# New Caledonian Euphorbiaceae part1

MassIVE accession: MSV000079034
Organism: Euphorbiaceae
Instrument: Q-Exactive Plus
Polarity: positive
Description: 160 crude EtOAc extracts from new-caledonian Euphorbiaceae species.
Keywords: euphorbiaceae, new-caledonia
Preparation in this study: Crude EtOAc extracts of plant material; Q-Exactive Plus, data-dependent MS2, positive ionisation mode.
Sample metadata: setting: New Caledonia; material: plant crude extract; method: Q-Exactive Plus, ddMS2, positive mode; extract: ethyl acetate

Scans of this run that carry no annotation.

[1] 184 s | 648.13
181.0493 (100), 153.0180 (37), 182.0527 (15), 154.0213 (4), 109.0285 (3), 171.0649 (2), 81.0338 (2), 151.0388 (1), 114.0915 (1), 183.0541 (1)

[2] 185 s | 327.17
309.1593 (100), 280.1203 (47), 98.0966 (28), 181.0492 (28), 184.0756 (23), 281.1265 (21), 310.1625 (19), 63.8934 (12), 281.1635 (12), 239.1187 (10), 63.8973 (8), 124.0754 (7), 240.1016 (7), 291.1487 (6), 95.0858 (6), 269.0911 (6), 253.1325 (5), 137.0595 (4), 67.0546 (4), 69.0342 (3), 267.1484 (2), 123.0441 (2)

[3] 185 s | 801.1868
181.0492 (100), 153.0179 (50), 151.0387 (25), 245.0803 (22), 217.0857 (21), 263.0914 (10), 154.0620 (10), 182.0530 (8), 154.0215 (4), 189.0907 (3), 139.0388 (3), 109.0284 (3), 153.0542 (3), 114.0913 (2), 214.0623 (1), 218.0886 (1), 275.0905 (1), 221.0799 (1), 246.0830 (1), 177.0545 (1), 185.0796 (1), 85.0284 (1)

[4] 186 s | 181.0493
181.0493 (100), 171.0649 (23), 65.0391 (10), 85.0288 (10), 153.0544 (8), 110.0363 (8), 125.0597 (7), 97.0651 (5), 67.0547 (5), 93.0337 (5), 142.0261 (5), 138.0310 (4), 111.0443 (4), 82.0417 (4), 148.0519 (3), 121.0645 (3), 95.0494 (2), 174.9851 (2), 69.0341 (2), 157.0108 (2), 121.1010 (2), 149.0592 (2)

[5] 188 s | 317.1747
189.1271 (100), 147.1167 (80), 253.1950 (65), 135.0803 (64), 145.1010 (64), 69.0341 (63), 133.1011 (61), 302.0062 (52), 121.1013 (50), 119.0857 (49), 107.0856 (47), 109.0649 (46), 215.1431 (43), 93.0701 (40), 95.0857 (39), 105.0700 (38), 163.1114 (38), 159.1165 (37), 299.1999 (36), 131.0852 (34), 299.1629 (34), 271.2050 (30)

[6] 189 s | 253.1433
123.0442 (100), 161.1322 (16), 107.0858 (13), 189.1272 (12), 147.0805 (11), 171.1168 (9), 119.0857 (8), 81.0704 (8), 109.1015 (8), 95.0857 (6), 97.0287 (6), 137.0596 (6), 105.0700 (6), 143.0851 (5), 93.0703 (5), 170.0477 (5), 124.0477 (5), 151.0756 (5), 121.0651 (5), 183.1167 (5), 133.1014 (5), 161.0961 (5)

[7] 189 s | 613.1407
153.0181 (100), 85.0288 (27), 71.0497 (22), 114.0915 (6), 127.0390 (4), 83.0496 (4), 154.0211 (4), 111.0442 (3), 109.0285 (3), 171.0288 (3), 57.0343 (3), 151.0388 (3), 97.0287 (3), 81.0340 (3), 129.0546 (2), 181.0500 (2), 69.0340 (2), 75.0446 (1), 99.0442 (1), 272.1042 (1), 297.0602 (1)

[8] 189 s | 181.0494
181.0493 (100), 171.0649 (24), 65.0391 (12), 153.0545 (9), 85.0288 (9), 110.0364 (7), 125.0597 (6), 67.0548 (6), 97.0651 (5), 142.0260 (5), 93.0337 (4), 111.0445 (4), 138.0310 (4), 82.0417 (4), 95.0496 (3), 64.0178 (2), 69.0341 (2), 121.0646 (2), 172.0683 (2), 157.0106 (2), 93.0703 (2), 148.0520 (2)

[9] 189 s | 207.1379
123.0441 (100), 161.1323 (52), 119.0493 (26), 147.0804 (25), 147.0439 (24), 119.0856 (21), 189.0909 (19), 175.0387 (18), 133.1012 (15), 105.0701 (14), 189.1271 (14), 91.0546 (14), 67.0547 (12), 81.0703 (12), 95.0858 (11), 161.0963 (11), 93.0701 (10), 109.1014 (10), 207.1376 (10), 107.0857 (10), 184.9692 (9), 55.0549 (9)

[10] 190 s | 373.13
299.0919 (100), 327.0861 (97), 337.1072 (42), 167.0338 (35), 355.1897 (25), 299.1272 (21), 215.0701 (17), 328.0899 (16), 285.1479 (16), 300.0948 (16), 267.1008 (14), 309.1113 (14), 295.0959 (12), 284.0673 (11), 322.0837 (11), 355.1188 (11), 286.0843 (10), 239.0701 (10), 277.0854 (9), 161.0957 (9), 137.0594 (9), 314.0783 (8)

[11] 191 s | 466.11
151.0389 (100), 153.0181 (39), 152.0422 (17), 154.0213 (4), 63.8987 (2), 127.0391 (2), 97.0286 (2), 81.0340 (1), 125.0597 (1), 69.0338 (1), 171.0286 (1)

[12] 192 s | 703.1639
105.0337 (100), 393.0941 (25), 211.0210 (10), 114.0913 (7), 106.0370 (5), 109.0283 (3), 228.1584 (3), 394.0977 (3), 137.0595 (2), 177.0545 (2), 249.0758 (2), 81.0339 (2), 151.0386 (2), 95.0493 (2), 127.0385 (1)

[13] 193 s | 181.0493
181.0493 (100), 171.0650 (22), 65.0392 (12), 153.0545 (9), 85.0288 (9), 110.0364 (7), 125.0596 (6), 67.0548 (6), 97.0651 (5), 111.0445 (5), 138.0310 (5), 142.0259 (4), 82.0418 (4), 93.0339 (3), 93.0701 (2), 121.0650 (2), 174.9854 (2), 95.0493 (2), 157.0109 (2), 79.0548 (2), 121.1013 (2), 148.0513 (2)

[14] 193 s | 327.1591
149.0960 (100), 121.0649 (55), 281.1536 (32), 109.0651 (30), 69.0341 (28), 121.1015 (22), 165.0545 (20), 95.0857 (20), 161.0959 (18), 97.0651 (17), 179.0706 (17), 93.0702 (17), 147.0806 (16), 327.1588 (16), 159.0800 (16), 67.0548 (16), 135.0805 (14), 309.1481 (14), 95.0496 (14), 107.0857 (13), 81.0703 (13), 119.0856 (12)

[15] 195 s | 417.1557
417.1546 (100), 167.0699 (93), 181.0492 (61), 63.9926 (22), 98.0965 (21), 173.0601 (21), 191.0697 (20), 114.0910 (13), 182.1528 (13), 181.0856 (12), 210.0883 (10), 235.0600 (9), 168.0730 (8), 233.0800 (8), 182.0527 (7), 205.0850 (7), 63.9962 (7), 131.0488 (4), 163.0746 (4), 107.0489 (3), 175.0739 (3), 179.0704 (2)

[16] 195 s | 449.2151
417.1878 (100), 114.0914 (18), 418.1909 (17), 153.0177 (7), 151.0391 (3), 329.1728 (2), 345.1658 (2), 81.0700 (2), 304.0585 (2), 442.7998 (2), 301.1379 (1), 98.9454 (1), 177.0897 (1)

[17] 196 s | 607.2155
410.1329 (100), 395.1086 (25), 114.0914 (18), 411.1368 (14), 607.2135 (9), 151.0386 (5), 409.1249 (4), 228.1584 (3), 396.1122 (3), 177.0537 (3), 209.1631 (2), 137.0603 (2), 153.0170 (2), 292.1984 (2)

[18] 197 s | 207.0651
207.0648 (100), 119.0492 (81), 147.0437 (75), 175.0388 (70), 161.0594 (64), 91.0545 (34), 192.0414 (31), 161.0957 (28), 184.9688 (23), 189.0909 (22), 179.0701 (18), 109.0285 (17), 115.9641 (12), 164.0466 (10), 119.0858 (10), 107.0491 (9), 157.0394 (9), 105.0697 (9), 133.1009 (8), 120.0525 (7), 123.0441 (7), 161.1321 (7)

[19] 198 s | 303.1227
147.0438 (100), 151.0751 (30), 179.0700 (14), 151.0387 (11), 148.0473 (6), 177.0540 (6), 153.0182 (4), 119.0491 (2), 95.0855 (2), 107.0856 (2), 121.1012 (2), 152.0787 (2), 262.0826 (2), 81.0702 (2), 93.0700 (2), 145.1010 (2)

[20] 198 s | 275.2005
133.1010 (100), 275.1999 (91), 105.0700 (71), 147.1167 (70), 119.0856 (68), 91.0546 (46), 81.0703 (40), 107.0856 (36), 95.0858 (33), 145.1010 (32), 93.0703 (32), 159.1168 (28), 67.0548 (28), 131.0853 (28), 69.0704 (23), 161.1320 (22), 121.1014 (22), 55.0549 (21), 79.0547 (20), 109.1013 (16), 149.0960 (16), 83.0858 (16)

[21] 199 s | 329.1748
121.1013 (100), 69.0340 (34), 315.0854 (25), 145.1007 (24), 149.0595 (23), 107.0858 (23), 163.1107 (23), 329.1738 (23), 269.1526 (22), 121.0647 (22), 135.0802 (21), 311.1635 (20), 109.1011 (20), 93.0701 (19), 163.0750 (18), 119.0853 (17), 223.1472 (17), 189.1265 (17), 81.0702 (17), 223.1115 (16), 83.0496 (16), 241.1221 (16)

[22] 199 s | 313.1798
183.1165 (100), 151.0388 (86), 313.1792 (70), 211.1116 (62), 69.0704 (61), 169.1009 (59), 193.1007 (41), 207.1171 (34), 225.1274 (31), 249.1631 (31), 157.1006 (30), 143.0853 (30), 197.0960 (28), 197.1326 (27), 95.0860 (24), 187.0747 (24), 69.0339 (21), 281.0804 (19), 267.1743 (19), 229.1216 (19), 155.0853 (17), 93.0702 (17)

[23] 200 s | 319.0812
260.0674 (100), 304.0573 (93), 319.0815 (89), 287.0546 (70), 245.0439 (48), 255.0285 (35), 64.0721 (34), 288.0610 (26), 243.0653 (22), 259.0589 (19), 244.0719 (14), 95.0860 (13), 109.1012 (12), 119.0856 (12), 305.0612 (12), 135.1164 (11), 261.0713 (11), 107.0856 (11), 133.1012 (11), 121.1012 (10), 81.0702 (10), 256.0361 (6)

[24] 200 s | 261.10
227.0575 (100), 245.0680 (64), 228.0609 (33), 246.0714 (22), 216.0652 (14), 244.0600 (5), 217.0684 (4), 230.0443 (3), 229.0636 (3), 247.0730 (2), 199.0632 (2)

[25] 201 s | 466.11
151.0389 (100), 153.0181 (48), 152.0422 (17), 154.0214 (4), 127.0390 (3), 63.9028 (2), 97.0287 (2), 171.0285 (2), 69.0341 (1), 81.0339 (1), 153.0424 (1)

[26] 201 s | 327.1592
135.0804 (100), 149.0597 (74), 121.0648 (66), 159.0804 (59), 149.0960 (54), 131.0855 (51), 121.1011 (51), 107.0858 (32), 105.0702 (32), 177.0549 (31), 93.0703 (29), 163.0752 (27), 137.0595 (23), 177.0908 (21), 95.0495 (19), 119.0497 (19), 91.0547 (19), 161.0961 (18), 83.0496 (17), 159.0441 (17), 69.0341 (16), 109.0652 (16)

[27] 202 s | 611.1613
151.0389 (100), 153.0181 (39), 85.0288 (19), 71.0497 (14), 152.0421 (5), 83.0496 (4), 109.0285 (3), 97.0288 (3), 127.0390 (3), 169.0492 (3), 111.0442 (3), 81.0338 (3), 154.0213 (2), 57.0342 (2), 171.0291 (2), 129.0546 (2), 114.0917 (1), 125.0597 (1), 99.0443 (1), 69.0339 (1), 365.1057 (1), 181.0491 (1)

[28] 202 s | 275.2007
275.2004 (100), 133.1012 (99), 147.1166 (75), 105.0702 (72), 119.0858 (71), 81.0704 (48), 91.0546 (41), 93.0703 (39), 107.0859 (38), 95.0859 (38), 145.1013 (36), 67.0549 (31), 131.0856 (30), 121.1013 (28), 159.1170 (28), 79.0548 (24), 149.0960 (23), 109.1012 (21), 55.0549 (21), 161.1324 (20), 69.0705 (18), 257.1899 (18)

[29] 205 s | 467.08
153.0181 (100), 151.0389 (24), 152.0423 (12), 154.0215 (9), 127.0390 (4), 97.0288 (3), 171.0286 (3), 114.0915 (2), 69.0341 (2), 105.0700 (1), 109.0286 (1), 143.0340 (1), 81.0339 (1)

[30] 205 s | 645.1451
181.0493 (100), 151.0388 (31), 153.0181 (14), 182.0528 (6), 109.0286 (3), 171.0649 (2), 152.0420 (2), 81.0339 (1), 153.0542 (1)

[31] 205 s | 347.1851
123.0440 (100), 135.0804 (98), 151.0751 (96), 107.0858 (94), 195.1168 (79), 83.0496 (75), 69.0340 (73), 223.1118 (72), 147.0802 (71), 121.0650 (69), 93.0701 (68), 173.0961 (67), 181.1009 (65), 105.0702 (62), 149.0959 (60), 119.0857 (60), 163.0749 (57), 149.0596 (56), 121.1011 (53), 157.1011 (51), 185.0961 (51), 81.0703 (50)

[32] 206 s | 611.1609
151.0389 (100), 153.0181 (40), 85.0288 (19), 71.0497 (17), 152.0425 (4), 63.9561 (4), 83.0496 (4), 127.0393 (3), 111.0442 (3), 169.0492 (3), 57.0342 (3), 109.0289 (2), 97.0286 (2), 129.0550 (2), 81.0340 (2), 171.0287 (2), 114.0916 (2), 154.0216 (2), 69.0340 (2), 181.0496 (2)

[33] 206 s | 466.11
151.0389 (100), 153.0181 (60), 152.0422 (17), 154.0214 (3), 127.0391 (3), 97.0287 (2), 171.0285 (2), 69.0341 (2), 81.0339 (2), 109.0285 (1)

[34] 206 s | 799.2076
181.0494 (100), 151.0389 (58), 217.0858 (38), 245.0807 (27), 153.0181 (21), 154.0624 (8), 182.0529 (8), 263.0910 (5), 187.0751 (4), 218.0888 (4), 152.0421 (4), 189.0906 (4), 214.0626 (3), 246.0837 (3), 139.0389 (2), 186.0660 (2), 221.0806 (2), 193.0492 (2), 109.0286 (2), 85.0288 (2), 185.0598 (2), 233.0808 (2)

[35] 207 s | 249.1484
137.0596 (100), 107.0858 (15), 81.0703 (11), 111.0443 (8), 79.0547 (8), 109.0650 (7), 138.0630 (7), 135.0806 (5), 119.0858 (5), 151.0753 (4), 185.1322 (4), 161.0957 (3), 67.0547 (3), 143.0852 (3), 95.0859 (3), 125.0597 (3), 249.1484 (3), 203.1432 (3), 145.1011 (3), 105.0700 (3), 93.0704 (2), 147.0803 (2)

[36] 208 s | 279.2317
81.0703 (100), 95.0858 (96), 67.0548 (70), 109.1013 (56), 69.0704 (35), 121.1013 (32), 149.0230 (30), 93.0701 (30), 107.0857 (27), 135.1169 (26), 123.1169 (25), 147.1167 (16), 83.0859 (16), 63.9003 (15), 133.1012 (15), 79.0546 (14), 55.0549 (13), 97.1015 (13), 149.1320 (12), 261.2218 (11), 119.0854 (11), 131.0856 (11)

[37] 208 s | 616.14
151.0389 (100), 153.0181 (33), 152.0422 (13), 109.0286 (3), 81.0339 (2), 154.0218 (1), 181.0491 (1)

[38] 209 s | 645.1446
181.0493 (100), 151.0388 (37), 153.0182 (18), 63.9771 (9), 182.0526 (5), 109.0287 (4), 114.0913 (3), 177.0548 (3)

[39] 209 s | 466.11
151.0388 (100), 153.0180 (29), 152.0421 (16), 154.0213 (4), 127.0390 (2), 97.0287 (2), 153.0430 (1), 171.0285 (1), 125.0598 (1), 69.0341 (1)

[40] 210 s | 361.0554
361.0548 (100), 346.0313 (69), 315.0490 (32), 330.0362 (27), 347.0347 (9), 331.0073 (6), 312.0258 (5), 343.0453 (5), 316.0519 (4), 328.0216 (4), 300.0265 (3), 331.0412 (3), 289.0705 (3), 315.0133 (3), 333.0606 (2), 301.0334 (2), 345.0238 (2), 302.0403 (2), 69.0341 (2), 329.0273 (2), 317.0290 (2), 135.0806 (2)

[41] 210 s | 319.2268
255.2103 (100), 95.0858 (24), 81.0703 (23), 273.2212 (22), 301.2157 (18), 149.1324 (17), 256.2138 (16), 283.2054 (16), 93.0703 (14), 107.0857 (14), 289.2151 (14), 135.1167 (13), 161.1324 (12), 109.1013 (12), 119.0851 (11), 121.1012 (11), 123.1168 (11), 175.1482 (10), 145.1012 (10), 159.1163 (10), 133.1011 (9), 173.1323 (9)

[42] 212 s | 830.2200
181.0494 (100), 151.0388 (31), 182.0529 (15), 153.0181 (9), 247.0965 (6), 275.0912 (4), 152.0424 (4), 109.0288 (3), 169.0495 (2), 185.0803 (2), 153.0541 (2), 261.0759 (2), 233.0799 (2), 293.1009 (1), 184.0732 (1), 183.0539 (1), 276.0945 (1), 209.0442 (1), 248.1002 (1), 171.0652 (1)

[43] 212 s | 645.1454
181.0493 (100), 151.0388 (38), 153.0180 (17), 182.0527 (6), 109.0286 (3), 152.0422 (2), 171.0648 (2)

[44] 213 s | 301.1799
135.0804 (100), 189.1273 (99), 69.0341 (82), 255.2106 (36), 199.1116 (34), 171.0803 (33), 145.1012 (33), 119.0857 (30), 105.0702 (30), 121.1013 (29), 213.1274 (28), 195.1166 (28), 133.1012 (27), 157.1011 (27), 93.0703 (27), 301.1798 (26), 123.0441 (26), 95.0494 (25), 81.0703 (25), 159.1168 (23), 241.1222 (23), 121.0650 (22)

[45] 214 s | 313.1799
149.0597 (100), 93.0703 (49), 121.0649 (45), 149.0960 (34), 151.0388 (21), 69.0340 (20), 164.1198 (18), 107.0857 (15), 189.1274 (14), 183.1169 (12), 69.0704 (12), 109.0650 (11), 267.1740 (11), 135.0804 (11), 211.1117 (11), 105.0702 (10), 225.1275 (10), 81.0703 (10), 91.0545 (10), 109.1014 (10), 95.0859 (10), 197.1324 (10)

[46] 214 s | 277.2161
93.0702 (100), 107.0857 (72), 81.0703 (70), 277.2159 (68), 67.0548 (59), 135.1167 (52), 79.0547 (50), 95.0858 (50), 121.1012 (45), 149.1323 (32), 109.1013 (30), 69.0704 (29), 119.0856 (28), 71.0861 (28), 105.0701 (26), 133.1011 (26), 147.1166 (25), 55.0549 (24), 83.0860 (24), 91.0546 (20), 111.0806 (20), 163.1116 (18)

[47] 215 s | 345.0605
313.0341 (100), 330.0368 (91), 345.0603 (73), 314.0387 (19), 331.0402 (13), 285.0391 (12), 315.0132 (11), 329.0292 (5), 312.0263 (3), 286.0447 (3), 301.0338 (2), 316.0183 (2), 302.0413 (1), 229.0494 (1), 299.0193 (1), 270.0149 (1)

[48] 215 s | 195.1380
81.0704 (100), 93.0703 (65), 135.1168 (61), 67.0548 (54), 133.1012 (43), 95.0859 (40), 107.0858 (35), 91.0547 (31), 79.0547 (29), 149.1325 (26), 195.1380 (21), 159.1169 (21), 69.0705 (19), 81.0340 (18), 177.1273 (17), 131.0856 (16), 97.0652 (16), 83.0860 (16), 135.0807 (15), 117.0700 (15), 83.0496 (15), 55.0550 (14)

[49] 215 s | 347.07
314.0376 (100), 331.0402 (94), 315.0408 (35), 332.0423 (30), 347.0659 (26), 286.0426 (14), 316.0165 (12), 313.0330 (11), 330.0350 (10), 287.0461 (4), 317.0191 (4), 285.0385 (3), 316.0460 (3), 333.0449 (3), 302.0378 (2), 303.0434 (2), 271.0194 (2), 300.0221 (1), 230.0530 (1)

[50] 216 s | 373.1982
373.1978 (100), 355.1900 (2), 348.0287 (1), 337.1769 (1), 73.9626 (1), 260.7765 (1), 345.8827 (1), 185.8488 (1), 112.9621 (1), 161.9994 (1)

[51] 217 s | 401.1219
194.0932 (100), 165.0541 (14), 179.0698 (11), 195.0972 (10), 161.0592 (9), 133.0645 (8), 193.0854 (8), 223.0596 (7), 147.0436 (7), 207.0282 (6), 163.0748 (5), 133.0282 (5), 105.0698 (5), 178.0620 (4), 64.0551 (3), 147.0800 (3), 162.0668 (2), 209.0439 (2), 137.0594 (2), 165.0908 (2), 208.0354 (2), 179.0343 (2)

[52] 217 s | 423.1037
229.0103 (100), 405.0388 (99), 390.0141 (88), 217.0839 (80), 114.0912 (79), 203.0518 (73), 423.1065 (60), 311.1163 (58), 98.0968 (58), 344.0532 (51), 304.0554 (51), 65.8868 (45), 191.8131 (42), 220.2625 (41), 154.8631 (38), 74.9990 (37)

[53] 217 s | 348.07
315.0395 (100), 332.0421 (100), 316.0433 (32), 333.0448 (27), 348.0685 (24), 317.0175 (15), 314.0366 (13), 287.0447 (12), 331.0368 (10), 313.0338 (8), 109.1013 (4), 173.1172 (4), 318.0220 (4), 288.0479 (3), 286.0428 (3), 334.0479 (2), 155.1064 (2), 303.0392 (2), 317.0488 (2), 67.0547 (2), 81.0699 (2), 107.0853 (2)

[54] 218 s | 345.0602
313.0341 (100), 330.0369 (90), 345.0604 (73), 314.0388 (18), 285.0394 (13), 331.0400 (11), 315.0136 (10), 329.0278 (5), 312.0264 (3), 316.0166 (2), 301.0341 (2), 286.0453 (2)

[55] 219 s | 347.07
314.0375 (100), 331.0401 (96), 315.0406 (32), 332.0421 (30), 347.0659 (24), 286.0426 (14), 316.0152 (13), 313.0329 (12), 330.0348 (10), 287.0459 (4), 317.0190 (4), 285.0383 (3), 333.0445 (2), 316.0453 (2), 302.0375 (2), 303.0442 (2), 230.0523 (1), 271.0193 (1), 300.0212 (1), 288.0197 (1)

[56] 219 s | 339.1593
307.1326 (100), 137.0596 (81), 121.0649 (63), 95.0495 (58), 279.1378 (56), 81.0340 (48), 185.0959 (42), 131.0855 (34), 197.0959 (32), 159.0803 (31), 251.1431 (30), 261.1273 (28), 149.0597 (28), 233.1324 (24), 161.0594 (24), 93.0703 (24), 109.0650 (23), 325.1434 (22), 339.1587 (21), 150.0675 (21), 157.1012 (18), 163.0749 (18)

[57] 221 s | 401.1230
194.0937 (100), 207.0288 (24), 193.0857 (14), 221.0444 (13), 195.0983 (12), 179.0700 (10), 133.0648 (9), 161.0599 (9), 165.0547 (8), 163.0753 (8), 179.0340 (7), 105.0702 (7), 147.0439 (6), 223.0603 (5), 209.0442 (5), 178.0627 (4), 165.0911 (4), 133.0283 (3), 247.0599 (3), 193.0493 (3), 205.0492 (3), 401.1230 (3)

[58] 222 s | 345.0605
313.0340 (100), 330.0367 (94), 345.0603 (75), 314.0385 (17), 331.0398 (12), 315.0130 (11), 285.0393 (11), 329.0293 (5), 312.0255 (3), 286.0442 (3), 301.0344 (2), 270.0149 (2), 316.0189 (1)

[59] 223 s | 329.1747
265.1586 (100), 69.0341 (74), 283.1689 (54), 135.0800 (49), 329.1739 (44), 241.1214 (43), 311.1629 (41), 161.0961 (41), 121.1013 (41), 213.1273 (38), 199.1119 (37), 107.0857 (35), 149.0962 (35), 195.1166 (34), 160.0967 (33), 185.0964 (33), 121.0648 (32), 149.0598 (31), 69.0703 (28), 175.1120 (28), 145.1011 (27), 109.0650 (26)

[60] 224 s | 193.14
119.0492 (100), 120.0524 (17), 193.1415 (13), 100.0759 (8), 72.0449 (4), 109.0650 (1), 91.0545 (1)

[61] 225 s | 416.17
164.0829 (100), 209.0440 (44), 163.0751 (43), 207.0286 (40), 371.1121 (29), 167.0700 (28), 181.0497 (22), 114.0913 (22), 97.1015 (22), 131.0493 (22), 98.0966 (19), 125.0958 (10), 210.0884 (9), 209.0800 (8), 247.0597 (7), 107.0864 (7), 181.0842 (7), 55.0549 (7), 81.0702 (7), 165.0889 (7), 173.0604 (6), 109.1015 (6)

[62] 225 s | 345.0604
313.0341 (100), 330.0368 (91), 345.0603 (76), 314.0382 (18), 331.0400 (13), 315.0134 (11), 285.0392 (10), 329.0295 (4), 312.0263 (3), 286.0447 (2), 301.0347 (2), 302.0396 (2), 316.0172 (2)

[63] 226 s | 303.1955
135.0804 (100), 109.0650 (23), 125.0598 (21), 159.1166 (13), 189.1273 (10), 121.1012 (10), 165.0547 (8), 136.0836 (6), 123.0804 (6), 303.1953 (6), 111.0806 (6), 93.0701 (6), 69.0341 (5), 139.0754 (5), 107.0859 (5), 99.0443 (5), 121.0651 (5), 119.0858 (5), 173.0957 (5), 81.0704 (4), 149.0955 (4), 105.0701 (4)
